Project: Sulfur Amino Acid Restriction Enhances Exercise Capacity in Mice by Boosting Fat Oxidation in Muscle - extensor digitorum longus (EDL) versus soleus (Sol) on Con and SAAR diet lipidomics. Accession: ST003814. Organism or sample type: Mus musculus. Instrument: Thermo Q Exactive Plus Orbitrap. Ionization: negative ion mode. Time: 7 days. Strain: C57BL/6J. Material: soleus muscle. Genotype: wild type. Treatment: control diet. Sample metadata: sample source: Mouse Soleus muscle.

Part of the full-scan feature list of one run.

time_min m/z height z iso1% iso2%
16.28 713.622 2.4e5 1 57 -
16.28 670.532 1.7e5 - - -
16.28 905.672 1.2e5 - - -
16.28 746.516 1.1e5 - - -
16.28 689.537 1.1e5 - - -
16.28 701.323 1.0e5 - - -
16.30 603.477 6.0e5 1 35 34
16.30 818.592 1.4e5 - - -
16.30 903.644 1.4e5 1 75 -
16.30 730.339 1.2e5 - - -
16.30 647.484 1.2e5 - - -
16.30 791.749 1.2e5 - - -
16.30 929.661 9.7e4 - - -
16.33 952.708 7.5e5 1 46 -
16.33 977.730 5.0e5 1 64 -
16.33 201.802 3.1e5 - - -
16.33 933.704 2.5e5 1 66 -
16.33 811.685 2.3e5 - - -
16.33 705.560 1.4e5 - - -
16.33 902.640 1.3e5 - - -
16.33 728.343 1.1e5 - - -
16.33 280.236 9.4e4 - - -
16.35 257.819 5.1e5 - - -
16.35 255.822 4.6e5 - - -
16.35 219.845 2.3e5 - - -
16.35 259.816 1.5e5 - - -
16.35 221.843 1.5e5 - - -
16.35 313.218 1.4e5 - - -
16.35 890.721 1.3e5 - - -
16.37 861.708 8.7e5 1 55 19
16.37 938.691 8.7e5 1 52 17
16.37 888.669 8.3e5 - - -
16.37 796.664 6.1e5 1 50 -
16.37 754.358 4.0e5 - - -
16.37 756.354 3.7e5 1 43 -
16.37 411.158 1.4e5 - - -
16.37 936.679 1.1e5 - - -
16.37 463.283 9.4e4 - - -
16.40 696.548 6.3e5 - - -
16.40 814.676 5.6e5 1 56 -
16.40 673.500 5.6e5 - - -
16.40 699.522 4.5e5 - - -
16.40 858.660 3.9e5 - - -
16.40 639.521 2.9e5 1 48 -
16.40 675.501 2.3e5 - - -
16.40 877.784 1.6e5 - - -
16.40 672.502 1.4e5 - - -
16.42 824.621 4.0e5 1 41 -
16.42 730.576 3.7e5 1 36 -
16.42 931.660 2.8e5 - - -
16.42 849.753 2.7e5 1 65 -
16.42 822.603 1.9e5 - - -
16.42 299.202 1.9e5 - - -
16.42 964.708 1.4e5 - - -
16.42 693.554 1.3e5 - - -
16.42 754.592 1.2e5 - - -
16.42 773.740 1.2e5 - - -
16.44 681.580 1.0e6 1 44 -
16.44 747.723 6.7e5 1 44 -
16.44 799.663 6.1e5 - - -
16.44 844.598 5.4e5 - - -
16.44 533.530 2.3e5 1 40 -
16.44 885.675 2.1e5 - - -
16.44 618.583 1.9e5 - - -
16.44 652.993 1.5e5 - - -
16.44 857.595 1.4e5 - - -
16.44 580.396 1.1e5 - - -
16.47 778.595 3.5e5 1 72 -
16.47 657.581 3.5e5 1 51 -
16.47 630.561 1.6e5 - - -
16.49 959.720 5.0e5 1 62 -
16.49 698.631 3.7e5 - - -
16.49 917.713 3.7e5 - - -
16.49 953.732 2.5e5 1 53 -
16.49 944.704 2.3e5 - - -
16.49 958.718 2.2e5 - - -
16.49 690.606 2.0e5 - - -
16.49 744.591 1.7e5 - - -
16.49 845.796 1.5e5 - - -
16.49 893.682 1.4e5 - - -
16.49 940.667 1.4e5 - - -
16.49 761.922 1.1e5 - - -
16.49 794.409 1.0e5 - - -
16.51 852.673 7.5e5 1 41 16
16.51 683.528 7.4e5 1 35 -
16.51 986.659 5.8e5 1 65 32
16.51 899.723 5.5e5 - - -
16.51 787.756 3.7e5 1 57 -
16.51 966.691 3.4e5 1 48 -
16.51 948.713 1.9e5 - - -
16.51 760.292 1.2e5 - - -
16.51 702.611 1.1e5 - - -
16.51 801.673 1.1e5 - - -
16.51 549.525 1.1e5 - - -
16.51 848.619 1.0e5 - - -
16.54 682.527 7.4e5 - - -
16.54 644.598 4.8e5 1 51 -
16.54 722.561 4.5e5 - - -
16.54 725.645 2.2e5 - - -
16.54 687.666 1.9e5 - - -
